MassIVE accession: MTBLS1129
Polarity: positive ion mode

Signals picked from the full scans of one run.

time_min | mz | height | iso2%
3.06 | 588.407 | 3.4e3 | -
3.07 | 239.966 | 7.7e3 | -
3.07 | 472.275 | 5.4e3 | -
3.08 | 491.733 | 6.4e3 | -
3.08 | 278.027 | 3.5e3 | -
3.08 | 817.936 | 3.7e3 | -
3.09 | 556.988 | 6.9e3 | -
3.09 | 558.280 | 6.1e3 | -
3.09 | 336.167 | 1.2e4 | -
3.09 | 652.412 | 5.1e3 | -
3.09 | 326.066 | 3.5e3 | -
3.09 | 657.364 | 3.4e3 | -
3.11 | 273.955 | 5.2e3 | -
3.11 | 243.206 | 1.6e4 | -
3.11 | 497.210 | 1.1e4 | -
3.12 | 451.218 | 3.3e3 | -
3.12 | 470.759 | 4.1e3 | -
3.12 | 422.551 | 3.6e3 | -
3.13 | 936.281 | 3.5e3 | -
3.13 | 936.419 | 3.3e3 | -
3.13 | 936.135 | 4.1e3 | -
3.14 | 257.979 | 4.4e3 | -
3.14 | 273.166 | 1.5e4 | -
3.14 | 713.420 | 5.3e3 | -
3.14 | 696.438 | 3.5e3 | -
3.14 | 357.216 | 2.8e3 | -
3.15 | 229.139 | 1.9e4 | -
3.15 | 464.017 | 6.2e3 | -
3.15 | 464.269 | 4.8e3 | -
3.15 | 217.107 | 8.5e3 | -
3.15 | 260.185 | 4.9e3 | -
3.15 | 173.079 | 3.9e3 | -
3.15 | 291.113 | 3.4e3 | -
3.15 | 301.070 | 3.3e3 | -
3.15 | 464.526 | 3.0e3 | -
3.16 | 460.255 | 4.9e3 | -
3.16 | 273.951 | 4.9e3 | -
3.16 | 358.712 | 4.7e3 | -
3.16 | 521.022 | 2.8e3 | -
3.17 | 204.104 | 1.1e4 | -
3.18 | 241.105 | 1.2e4 | -
3.19 | 239.969 | 7.5e3 | -
3.19 | 304.210 | 4.4e3 | -
3.20 | 126.995 | 4.4e3 | -
3.20 | 256.954 | 3.2e3 | -
3.21 | 188.068 | 4.3e3 | -
3.21 | 503.534 | 4.2e3 | -
3.21 | 271.117 | 4.9e3 | -
3.21 | 503.783 | 4.5e3 | -
3.23 | 239.966 | 7.7e3 | -
3.25 | 304.210 | 5.0e3 | -
3.25 | 957.139 | 7.3e3 | -
3.25 | 957.000 | 6.6e3 | -
3.25 | 957.290 | 5.7e3 | -
3.25 | 957.431 | 4.8e3 | -
3.25 | 957.569 | 3.6e3 | -
3.25 | 255.010 | 3.5e3 | -
3.26 | 622.344 | 6.9e3 | -
3.26 | 427.881 | 3.8e3 | -
3.26 | 174.127 | 3.4e3 | -
3.26 | 236.070 | 3.4e3 | -
3.26 | 956.864 | 3.3e3 | -
3.27 | 259.199 | 2.1e4 | -
3.28 | 738.040 | 5.9e3 | -
3.28 | 273.951 | 4.9e3 | -
3.28 | 218.977 | 4.3e3 | -
3.28 | 301.074 | 2.9e3 | -
3.28 | 553.782 | 1.2e4 | -
3.28 | 553.532 | 1.2e4 | -
3.28 | 149.044 | 4.3e3 | -
3.28 | 126.994 | 4.3e3 | -
3.29 | 256.168 | 3.9e3 | -
3.30 | 203.063 | 1.1e4 | -
3.30 | 299.109 | 2.0e4 | -
3.30 | 315.077 | 4.4e3 | -
3.30 | 218.974 | 3.8e3 | -
3.31 | 406.652 | 3.5e3 | -
3.31 | 273.955 | 4.9e3 | -
3.31 | 666.851 | 3.0e3 | -
3.32 | 909.943 | 4.7e3 | -
3.32 | 909.826 | 4.2e3 | -
3.32 | 651.444 | 3.6e3 | -
3.32 | 869.407 | 3.1e3 | -
3.32 | 285.131 | 1.1e4 | -
3.32 | 744.679 | 8.0e3 | -
3.32 | 869.810 | 7.2e3 | -
3.32 | 870.016 | 6.2e3 | -
3.32 | 910.052 | 5.2e3 | -
3.32 | 724.844 | 5.1e3 | -
3.32 | 725.348 | 4.9e3 | -
3.32 | 870.216 | 4.0e3 | -
3.32 | 857.470 | 3.2e3 | -
3.32 | 870.408 | 3.0e3 | -
3.32 | 247.086 | 2.9e3 | -
3.33 | 939.741 | 1.9e4 | -
3.33 | 185.114 | 1.7e4 | -
3.33 | 705.554 | 1.3e4 | -
3.33 | 712.081 | 9.7e3 | -
3.33 | 766.933 | 8.5e3 | -
3.33 | 830.760 | 7.3e3 | -
